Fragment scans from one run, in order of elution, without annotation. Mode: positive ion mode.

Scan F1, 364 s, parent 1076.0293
mz = 82.0353 160.0592 184.0451 252.2551 264.2513 316.7984 359.4036 373.0418 404.8992 434.3952 451.0127 464.3709 502.4971 503.4941 514.7617 520.4286 520.5026 521.5026 521.5672 522.5186 535.5110 536.3256 538.5151 539.4238 546.3484 560.4881 585.5524 722.5441 725.5558 725.6199 768.5785 782.5864 810.5167 826.5451 914.3986 1008.5875
rel. int. = 13 8 10 8 15 10 11 11 10 13 14 10 15 14 9 9 100 87 8 16 8 8 8 8 10 11 10 11 16 10 12 12 10 10 11 9

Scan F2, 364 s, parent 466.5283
mz = 104.0164 147.0988 149.0999 184.0511 203.0451 207.9242 214.2332 242.2736 261.1546 294.3027 294.3488 297.1900 348.9506 365.1323 406.3406 409.1305 414.3543 460.8733 464.2895 466.5263
rel. int. = 12 8 10 6 9 10 12 11 9 13 7 8 10 11 6 11 5 5 8 100

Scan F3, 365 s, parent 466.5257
mz = 107.0539 136.0035 182.0604 204.1315 205.1668 214.2033 237.1270 241.2472 253.9756 256.2365 294.3127 312.3062 339.2701 345.1321 353.1967 427.1867 427.9719 439.8439 441.3210 447.3217 448.1377 464.0237 464.2849 466.5245
rel. int. = 9 6 10 8 8 12 7 5 5 7 10 18 9 7 6 4 7 6 8 6 6 5 4 100

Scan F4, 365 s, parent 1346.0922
mz = 184.0564 204.0605 231.1796 289.0991 460.2757 560.4975 561.4996 673.6364 703.5880 706.5492 728.5015 735.5382 747.5176 755.5121 792.5688 792.7158 794.5975 801.8201 804.5571 806.2506 806.4896 806.5712 807.5724 808.1087 808.1765 808.5768 809.5856 810.0199 810.5883 810.7124 813.5541 818.6709 828.6148 845.2289 853.5485 894.5380
rel. int. = 17 17 13 14 11 39 12 12 12 14 21 11 11 12 23 13 12 13 14 13 18 40 27 14 12 100 60 13 42 11 12 12 12 11 11 13

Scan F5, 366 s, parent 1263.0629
mz = 297.2754 337.2664 341.2833 365.2649 421.2822 464.2805 478.4453 499.4870 585.5177 586.5144 589.5417 644.2300 666.4792 667.4846 683.3813 704.4317 723.5305 723.6420 724.5204 725.3997 725.5526 725.7454 726.1832 726.5546 726.6729 727.5673 727.7789 728.5218 728.5593 767.5586 783.5687 792.5966 811.5706 836.6049 843.9461 875.6779
rel. int. = 9 8 7 6 6 6 10 7 14 6 7 6 14 6 6 7 13 6 11 6 100 9 6 75 8 22 6 11 11 6 7 10 6 6 6 7

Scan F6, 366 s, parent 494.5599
mz = 76.9992 93.0299 134.9736 140.0353 159.0871 162.9878 184.0537 195.1288 204.0491 229.9720 242.2659 242.2982 270.2995 285.2819 341.1254 386.9297 404.1432 404.2031 413.4763 413.7391 420.1853 454.1757 457.8052 464.8933 481.6728 492.5537 494.5583
rel. int. = 12 8 12 8 5 6 10 7 4 7 13 8 16 8 6 7 8 9 4 7 8 5 6 4 5 8 100

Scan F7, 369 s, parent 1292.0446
mz = 184.0551 337.2671 361.2645 517.3047 517.7027 594.4523 611.5323 629.2032 695.4539 721.5889 723.7745 725.5589 727.5445 747.6006 750.5283 751.4156 751.5464 752.4116 752.5618 753.7061 754.4321 754.5353 754.6480 755.5350 756.5493 758.5945 760.7298 766.5748 783.4981 792.5840 794.5974 808.5624 834.6293 842.9954 938.4016 1241.6797
rel. int. = 8 8 10 8 8 9 12 7 12 8 9 8 7 8 11 7 10 8 19 9 8 100 8 44 31 14 8 10 7 8 11 8 7 7 10 8

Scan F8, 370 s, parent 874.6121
mz = 93.0358 102.0745 134.9714 173.0039 184.0508 185.0532 204.0663 209.1157 210.0713 222.0431 279.2899 291.7487 307.8326 329.2716 333.1030 333.2626 336.7667 337.0927 337.1382 337.1922 338.0923 339.0955 520.4900 558.5012 560.4973 561.4941 599.5182 600.4884 601.5179 666.4786 667.4794 688.5677 726.5597 809.5704 814.5757 818.5066
rel. int. = 4 4 4 4 26 3 3 4 3 4 3 3 4 3 3 3 3 100 7 4 23 5 4 3 20 4 3 5 3 4 6 5 8 4 3 3

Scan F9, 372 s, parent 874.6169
mz = 44.9454 88.9329 95.0491 111.0827 184.0493 208.0904 211.0261 264.2543 286.8725 287.9071 333.1318 335.2492 337.0921 337.2147 338.0935 343.1480 381.0282 443.4912 515.7993 542.4827 560.4928 561.4990 562.5130 611.5117 612.5345 620.4615 642.3748 666.4764 677.3771 721.4542 725.5506 725.6464 815.5807 871.5712 872.6434 874.6198
rel. int. = 4 4 6 4 20 4 4 4 3 4 3 4 100 5 19 4 5 4 5 4 18 5 4 4 4 3 4 4 4 4 5 4 4 3 4 4

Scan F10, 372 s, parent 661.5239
mz = 72.0448 94.9599 99.9857 120.0507 124.9650 133.0562 135.0822 138.0261 172.1966 177.0916 178.0905 184.0491 185.0517 185.1072 186.0525 257.2113 262.8987 264.2562 265.2377 265.2603 283.2407 316.2996 331.1970 372.3355 396.2018 430.2368 438.0239 455.3757 495.2648 496.2740 521.4810 551.3287 552.3148 593.3661 607.3914 661.5233
rel. int. = 5 3 4 4 5 4 6 5 4 6 4 100 9 5 10 5 4 8 5 4 4 5 5 6 5 4 4 3 15 6 3 5 10 3 6 4

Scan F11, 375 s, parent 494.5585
mz = 76.9993 126.0053 151.9467 200.0561 202.8498 215.1357 234.9343 240.2542 240.2757 242.2706 242.2962 246.9003 254.2294 258.2744 264.2578 265.2638 267.2817 270.2214 270.3032 270.9834 281.1437 320.3214 321.3299 334.2979 338.3340 345.1953 374.3448 391.1533 394.4235 438.9818 461.0571 492.4926 492.5334 494.5597
rel. int. = 7 4 6 6 6 4 3 9 5 7 6 5 6 6 3 5 3 3 7 4 7 4 5 6 3 8 4 6 7 6 5 5 7 100

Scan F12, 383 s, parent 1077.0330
mz = 184.0495 213.7498 264.2513 288.1502 320.0871 409.4643 411.4781 448.8495 490.4846 503.5092 520.5007 520.5790 521.5046 522.5075 523.5037 536.3901 538.5102 539.5247 574.4026 614.3665 656.4225 703.5929 725.5382 726.6216 727.5383 767.5527 768.5955 783.5110 787.5840 789.4399 792.5876 817.5854 828.5238 848.6428 849.6565 992.6941
rel. int. = 8 10 17 8 8 11 9 12 9 9 100 15 70 16 14 8 18 21 8 8 12 15 13 9 9 13 10 8 8 8 12 8 8 9 8 8

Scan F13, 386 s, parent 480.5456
mz = 89.0250 119.0551 134.0744 140.0450 154.9690 163.0186 177.0866 208.0163 223.0463 224.0437 225.0235 226.0376 227.0234 227.1801 228.9877 257.2723 266.9797 268.9584 281.0291 281.0739 292.1160 294.3049 297.0670 299.0436 300.0442 301.0405 333.1179 339.2736 355.0542 356.2378 357.0562 359.0688 371.2054 446.1754 463.5023 480.5419
rel. int. = 13 16 13 11 10 11 17 14 43 39 24 11 12 13 12 13 11 11 12 12 14 13 10 32 18 13 11 12 18 12 12 10 11 10 10 100

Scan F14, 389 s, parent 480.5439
mz = 89.0212 97.0488 97.0645 135.0546 147.0434 149.0174 149.1024 158.0408 199.0731 223.0545 225.0185 226.0277 240.2110 256.2832 257.2115 270.2966 297.0702 297.7525 299.0491 300.0497 301.0430 339.2632 341.3095 343.4062 379.2805 405.6638 471.2377 475.6974 478.3894 478.4329 480.5423
rel. int. = 15 10 15 11 6 12 11 12 11 8 21 8 9 12 8 16 7 10 23 7 12 8 10 8 6 6 9 7 12 6 100

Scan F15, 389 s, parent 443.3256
mz = 95.0492 108.0171 132.0742 134.9737 139.0794 140.9499 143.0468 172.0846 222.0965 225.0692 256.0745 298.1265 324.3159 336.1761 337.1938 356.2599 379.3037 425.2049 425.2910 443.3232
rel. int. = 6 10 11 11 11 5 11 9 9 7 14 7 8 5 8 8 7 8 9 100

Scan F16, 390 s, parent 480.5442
mz = 66.8950 125.0608 130.0279 133.0175 157.1374 175.0078 197.0168 223.0498 225.0217 226.1146 242.2635 243.2714 244.2461 256.2784 275.0537 277.2739 340.9977 356.9098 386.3365 417.2371 434.9098 437.4965 465.5118 467.7234 476.4657 477.5641 478.5378 480.5447
rel. int. = 12 9 6 8 8 10 6 11 16 7 11 7 10 11 9 11 5 9 7 10 11 8 5 8 6 7 11 100

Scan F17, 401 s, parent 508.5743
mz = 85.0602 107.0213 120.0509 139.0444 184.0487 190.0663 190.1074 205.0334 254.2392 255.1562 255.2324 256.2466 270.2946 271.3078 283.1643 294.2913 296.1461 301.2070 335.2585 349.2929 362.1645 371.1481 382.3185 390.9493 394.0608 427.3438 464.4274 465.3704 466.3711 481.5083 492.5344 493.4598 503.9500 505.3791 506.5552 508.5741
rel. int. = 8 8 5 8 5 6 5 6 6 9 6 6 11 5 6 7 5 6 7 6 6 6 6 7 6 5 5 6 7 6 7 6 5 6 7 100

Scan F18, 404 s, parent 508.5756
mz = 128.0379 133.0540 156.0871 172.0611 192.1604 215.0831 217.0997 227.2218 240.2202 242.1715 242.2705 243.0572 246.2290 256.2430 256.2866 257.2816 269.2353 270.2998 271.3095 281.2702 283.2509 284.2723 286.3038 298.2534 348.1452 352.2927 363.0498 369.3573 407.0743 449.1781 449.2328 482.3411 488.5085 505.1057 506.5760 508.5767
rel. int. = 11 6 8 5 5 5 7 7 6 8 6 6 6 6 7 5 7 5 9 8 11 6 9 6 6 5 6 5 5 8 6 5 5 8 8 100

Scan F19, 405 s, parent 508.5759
mz = 95.0491 118.0568 122.9438 140.0401 183.0814 184.0457 185.0532 201.1063 210.1145 237.1333 242.2624 254.2642 265.1180 280.2844 283.0501 283.1672 296.3235 298.2568 329.2463 352.3008 365.3564 370.0567 381.3142 382.2984 385.1177 395.1856 396.8828 449.2918 462.4965 465.3438 469.3277 470.3834 492.5056 506.4961 506.5688 508.5738
rel. int. = 9 10 8 8 8 9 7 13 8 8 9 10 9 11 10 9 7 10 10 11 7 11 10 10 9 7 8 11 8 11 8 9 11 8 7 100

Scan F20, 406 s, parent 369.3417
mz = 86.0221 91.0160 93.0396 95.0480 97.0661 105.0343 107.0513 109.0695 110.0665 119.0566 123.0850 125.0651 130.0436 132.0718 140.9758 147.0867 147.1590 148.0889 149.1010 157.0773 161.1060 162.1210 175.1299 185.1046 187.1245 201.1373 215.1706 226.2279 229.1737 240.0784 246.1478 313.1678 314.1924 325.3368 337.1863 369.3365
rel. int. = 42 38 66 58 50 100 82 50 45 81 90 35 45 52 36 100 49 39 49 38 48 40 94 42 45 36 41 42 58 41 35 51 50 39 43 47

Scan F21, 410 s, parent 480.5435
mz = 85.0620 85.0767 95.0492 100.0773 105.9439 107.1262 110.0666 113.0659 113.1505 114.0364 131.0570 133.0656 164.0764 169.0595 212.8730 213.0703 228.2571 229.2434 231.0863 239.1400 242.2615 256.2790 257.2754 258.2649 262.2322 270.2935 271.8581 306.8779 339.2707 369.7551 412.8710 417.2735 455.6988 476.6521 478.5332 480.5451
rel. int. = 4 4 3 3 4 4 4 4 3 3 3 3 4 3 4 3 4 4 3 3 4 7 3 4 3 3 4 3 3 3 4 3 3 3 3 100

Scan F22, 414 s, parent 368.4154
mz = 91.0155 107.0458 109.0674 109.0819 110.0728 119.0506 123.0872 133.0677 135.0846 143.0563 147.0891 149.1023 149.8072 161.1024 163.1276 185.1100 187.1281 194.0668 200.1742 201.1345 212.1888 215.1560 216.1867 233.2247 243.1192 243.1998 256.2430 257.2688 258.2104 268.2445 270.2638 310.2581 324.3122 326.1909 346.1747 368.4127
rel. int. = 10 10 9 10 10 9 11 10 10 8 29 19 5 12 12 8 8 8 9 8 7 9 9 7 7 14 6 8 8 8 6 9 6 7 7 100

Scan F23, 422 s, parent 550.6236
mz = 107.0150 121.0704 149.0296 163.0884 181.0293 184.1484 232.1331 235.1416 267.1095 268.2740 270.2575 271.2847 281.1638 281.3205 282.2679 284.2792 289.1966 296.2759 297.3068 298.3277 325.2291 351.3056 355.2739 419.8764 469.5348 471.3717 479.2614 485.8712 523.5311 526.6606 534.5551 537.0399 547.5856 548.4418 548.5256 550.6224
rel. int. = 7 10 7 10 8 10 8 11 8 9 17 9 7 13 11 8 7 8 9 10 6 8 6 11 10 7 7 7 8 7 13 9 6 12 6 100

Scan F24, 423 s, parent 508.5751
mz = 78.8939 87.0062 100.0872 115.0471 121.0682 136.0083 145.8523 210.1261 212.2525 251.1890 256.2494 256.2798 257.2880 269.2907 271.2976 282.2949 331.1176 331.1791 340.1645 370.0721 370.2289 374.2332 382.3139 407.2188 408.0737 422.2135 440.9623 452.9103 458.6909 490.5488 492.5410 494.8202 502.9769 505.3649 506.3352 508.5750
rel. int. = 3 4 2 4 3 3 3 3 3 3 2 3 3 2 3 2 3 3 2 3 2 2 2 3 4 4 3 3 2 3 6 3 3 3 4 100

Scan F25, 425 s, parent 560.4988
mz = 133.0541 166.1048 183.0897 184.0541 199.0284 206.0367 222.2833 229.0899 245.2102 250.2337 262.2365 264.2551 264.2838 280.2423 290.1688 305.2503 306.2602 308.2796 319.2593 322.2786 323.2888 325.3103 327.3664 343.2002 343.3144 364.7833 391.6767 408.8656 470.5349 491.1660 495.5329 509.4494 526.3552 558.5135 558.6991 560.4996
rel. int. = 5 8 7 5 5 5 6 5 5 15 23 4 6 9 4 4 13 5 7 6 7 8 6 6 5 5 6 6 6 7 6 5 6 5 5 100

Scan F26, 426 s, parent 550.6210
mz = 88.0351 145.0754 155.1175 157.9984 167.0440 198.0311 207.1540 223.0517 227.0992 233.0641 236.2099 247.8009 264.2418 265.1410 266.2688 268.1081 270.2609 270.3033 282.2875 283.2679 289.2010 298.2812 298.3367 305.1183 306.1367 310.2374 311.2913 313.3124 326.2882 381.2074 396.8992 506.5504 547.5262 548.5445 548.5957 550.6212
rel. int. = 8 11 10 7 11 9 8 10 8 10 8 10 7 9 8 8 8 9 9 7 10 8 9 12 7 10 8 9 7 7 8 7 7 8 9 100

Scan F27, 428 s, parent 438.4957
mz = 85.0822 107.0129 109.0695 112.9644 152.0522 175.0498 186.2046 198.0730 214.2292 231.0590 232.1119 242.9148 268.2805 270.3019 311.1870 328.6841 337.1610 339.2706 349.1217 351.7155 353.3878 363.3341 436.2808 436.4655 436.7189 438.4942
rel. int. = 13 7 13 14 9 11 6 7 4 8 8 14 9 11 9 10 8 7 9 11 8 9 6 10 4 100

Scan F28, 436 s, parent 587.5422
mz = 120.0552 151.1195 152.1258 169.9034 191.0323 209.1361 220.1690 234.2523 236.2210 250.1191 256.2497 268.2871 280.2479 284.2157 296.2863 299.2434 304.1753 306.2828 314.1999 323.2787 324.2732 347.3523 352.3312 353.2198 386.2309 411.7368 427.3272 453.4737 469.2508 527.2951 528.4800 529.6125 566.2662 584.5771 585.4655 587.5421
rel. int. = 9 8 9 10 7 10 10 7 17 9 7 8 7 10 7 11 18 7 9 8 10 8 8 8 8 11 8 7 9 10 8 8 7 7 12 100

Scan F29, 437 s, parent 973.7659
mz = 87.0174 133.0586 156.1170 231.7970 252.2489 262.2335 263.2423 264.2497 265.2506 281.2270 283.2443 283.2678 309.1249 311.2406 313.1398 414.1846 455.0623 459.4450 504.4003 592.7036 602.5298 610.5959 611.5955 618.5374 628.5975 629.6092 630.6179 631.6209 647.6109 782.5464 786.5386 952.7096 952.7905 953.6926 955.7060 973.7629
rel. int. = 15 12 15 13 12 25 12 36 19 12 13 11 13 21 12 11 13 13 11 12 17 20 20 12 100 45 25 13 12 12 11 14 11 16 12 91

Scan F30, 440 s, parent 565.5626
mz = 64.0544 97.0685 104.0692 109.0696 113.0088 113.0300 125.9451 139.0467 153.0985 168.1405 181.8784 232.0938 235.2057 262.2351 263.2426 264.2494 265.2546 280.2479 281.2813 282.2653 296.2791 299.2927 300.1692 309.3102 310.2961 311.3011 313.3230 320.2795 327.3221 350.3610 363.2775 408.3546 409.3519 470.1986 549.5599 563.3707
rel. int. = 18 17 17 15 14 14 18 16 14 19 16 16 17 54 22 39 15 25 50 80 35 25 16 20 100 24 19 14 41 23 14 47 26 14 15 18

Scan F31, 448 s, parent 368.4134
mz = 96.0581 109.0716 119.0593 133.0747 147.0905 149.1072 159.0999 170.0848 184.8776 193.1733 213.0958 214.1454 220.8184 222.7903 226.0965 229.2824 233.2036 244.1154 270.2672 273.0163 274.7041 282.3016 299.1400 308.3213 322.1535 324.3160 325.3227 350.3113 366.3719 368.4125
rel. int. = 12 18 16 11 14 15 9 9 7 9 12 9 7 5 9 11 8 9 5 5 11 8 9 9 5 10 9 12 10 100

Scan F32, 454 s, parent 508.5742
mz = 123.0895 209.1101 226.1982 230.1201 236.0449 241.2568 242.2677 248.0544 254.2314 254.2644 255.2378 256.2443 256.2862 262.2322 264.2514 265.1992 270.2967 272.2220 280.2378 281.2871 282.2614 285.2723 321.2230 332.1605 366.4025 377.1890 387.2199 389.6609 435.2289 464.5160 468.5016 492.5370 492.5678 493.4550 505.5173 508.5736
rel. int. = 5 4 5 3 5 6 5 7 13 7 3 8 5 5 6 5 5 5 6 4 6 5 3 7 6 4 4 3 6 5 4 4 3 5 4 100

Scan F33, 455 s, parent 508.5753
mz = 115.0366 123.0851 131.0229 138.0684 150.0704 185.8603 211.1940 213.0907 216.0554 239.0663 254.2315 256.2561 256.2816 269.2519 271.2520 271.3012 272.2681 282.2645 299.2870 300.2932 310.2970 329.3839 344.1437 346.1825 371.1633 381.3161 394.1949 441.1173 445.8060 453.9268 463.5494 464.5042 465.5289 473.4200 506.5605 508.5734
rel. int. = 4 5 7 7 5 7 6 7 5 6 11 6 4 6 6 5 5 9 9 5 6 4 6 4 8 7 4 4 8 5 4 5 4 6 18 100

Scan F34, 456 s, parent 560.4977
mz = 151.1318 162.9679 177.0866 227.0184 241.2600 262.2549 294.1651 295.1513 297.2350 304.2404 309.0271 310.2967 320.8634 321.2822 324.2840 327.3341 332.0738 351.3207 355.3566 375.3498 385.7467 387.1693 388.2770 403.3173 417.4564 491.1705 532.3194 537.0771 540.5009 543.4767 547.8558 552.5701 557.5627 558.4856 558.5536 560.4952
rel. int. = 7 3 5 6 6 5 3 6 3 6 5 5 4 3 4 5 4 3 4 2 4 5 5 3 3 4 4 3 4 3 2 2 4 15 4 100

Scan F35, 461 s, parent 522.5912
mz = 90.9416 91.0193 91.0858 124.9651 125.0518 134.9737 140.1202 150.9972 184.0507 184.8640 217.0675 224.2170 231.0952 236.2097 252.2489 256.2529 264.2515 265.2592 268.2836 270.2606 270.3023 282.1646 282.2693 318.1516 327.3733 351.0893 366.3528 381.3157 382.3063 388.0768 408.7206 467.4133 514.2297 520.5755 520.6292 522.5920
rel. int. = 3 4 3 3 3 2 3 3 2 2 3 2 2 2 3 2 11 3 2 2 3 3 3 2 2 2 2 3 2 2 2 2 2 4 2 100

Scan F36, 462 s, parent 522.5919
mz = 85.0639 134.9692 146.0974 164.1706 184.0487 184.8696 200.8303 243.2652 249.8959 251.2239 252.2482 256.2433 262.2323 264.2513 265.2530 268.2888 270.2944 275.9083 282.2550 323.0714 371.6919 381.6655 382.3299 403.1096 424.3161 442.8767 448.3110 483.8665 490.3424 497.9077 504.5033 506.5146 510.7110 520.3203 520.5614 522.5928
rel. int. = 5 3 4 5 3 4 3 5 3 5 4 7 6 27 3 4 3 4 6 3 3 4 3 4 3 3 4 3 3 5 4 5 4 3 4 100

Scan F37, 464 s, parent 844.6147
mz = 51.9308 86.0572 124.1396 124.9692 143.0944 146.9544 151.0193 162.9297 168.0399 179.1030 183.0708 184.0493 185.0569 243.9539 245.1135 267.2475 338.2753 389.2881 475.8883 516.3011 571.1725 634.5998 638.4365 655.5673 662.5592 732.5285 757.4979 778.5200 783.5328 784.5758 785.5482 786.5517 786.5979 787.5619 788.6186 844.6221
rel. int. = 6 6 6 5 6 8 5 5 5 5 5 100 13 6 5 6 5 5 5 6 5 5 5 9 5 5 5 5 6 5 10 11 9 16 9 9

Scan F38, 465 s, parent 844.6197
mz = 44.9108 88.9836 98.9524 104.0731 124.9717 162.9463 184.0504 185.0514 186.0537 200.0926 225.0244 292.0951 307.1806 309.1381 338.3299 390.3475 626.6817 634.4240 641.5741 655.5578 661.5413 686.0399 730.8018 781.5173 783.5366 784.5935 785.5397 786.5393 786.6046 787.5710 788.6174 789.6232 818.6144 820.6290 842.6010 844.6154
rel. int. = 6 6 7 14 6 6 100 10 14 6 7 7 6 6 7 7 6 7 9 7 16 6 7 6 7 6 7 12 7 9 10 8 7 6 10 8

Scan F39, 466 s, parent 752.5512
mz = 135.0845 163.9819 184.0492 185.0560 253.2759 337.2621 338.2653 339.2760 359.2466 361.2628 362.2670 363.2765 365.2702 387.2797 388.2800 390.2701 392.2798 414.2625 417.2845 549.4937 571.4617 607.5558 609.5313 610.5288 611.5397 612.5458 613.5503 615.5651 693.4981 695.4648 725.5427 748.5212 748.6121 749.6186 750.5348 752.5434
rel. int. = 8 11 100 11 8 31 10 11 7 21 11 14 10 21 10 11 14 10 9 7 7 17 11 8 32 11 12 12 9 7 8 8 28 9 16 16

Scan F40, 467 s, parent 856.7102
mz = 64.8912 86.0571 104.0690 121.0681 124.9707 159.0897 174.8602 175.1232 182.0846 184.0492 185.0519 185.0937 186.0525 193.1150 223.1315 245.0697 276.1126 283.0045 425.4505 467.1379 474.3755 529.2132 570.2742 575.4936 599.4950 671.4918 672.4649 694.5215 754.5453 761.6224 798.6301 814.8305 828.5405 852.6712 853.9900 854.5585
rel. int. = 6 6 7 6 6 5 5 5 5 100 15 7 6 5 5 6 6 7 5 6 6 6 5 12 10 8 6 6 6 5 6 5 6 5 5 7

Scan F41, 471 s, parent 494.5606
mz = 93.0302 119.0529 135.9737 166.0638 174.9079 184.0460 184.9180 194.1695 199.1602 208.0822 209.0958 213.9245 215.0251 232.9306 243.2683 263.9220 264.2483 270.3034 290.2162 292.9592 296.9608 297.1870 316.9369 337.1613 338.1366 345.9717 350.9519 354.1957 355.2029 361.2079 376.7916 401.0289 444.8076 453.3383 464.4058 494.5603
rel. int. = 10 9 8 7 7 10 9 7 7 10 6 6 10 10 8 8 9 6 12 12 8 8 8 9 13 6 8 7 11 9 11 9 8 8 6 100

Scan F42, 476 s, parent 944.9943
mz = 123.0872 139.0653 202.0266 225.0036 226.9282 277.1411 361.1531 365.9419 366.1254 367.1408 469.7542 600.5549 602.5879 603.5944 620.5925 660.1612 666.1456 703.5779 735.6790 754.4803 782.4515 789.6243 811.0845 825.9624 844.5015 846.9642 849.1119 850.6941 852.7420 854.5309 861.8765 868.4699 926.6935 927.7136 941.4539 944.9964
rel. int. = 38 44 54 33 43 54 45 44 47 33 31 31 70 38 38 39 32 33 35 38 37 32 35 39 36 40 33 39 49 33 31 35 35 63 48 100

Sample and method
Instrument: maXis
Study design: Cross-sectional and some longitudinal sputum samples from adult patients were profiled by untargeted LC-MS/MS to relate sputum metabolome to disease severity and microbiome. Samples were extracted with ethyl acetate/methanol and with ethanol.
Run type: blank
Method: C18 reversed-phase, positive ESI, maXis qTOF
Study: Cross Sectional CF Sputum Samples
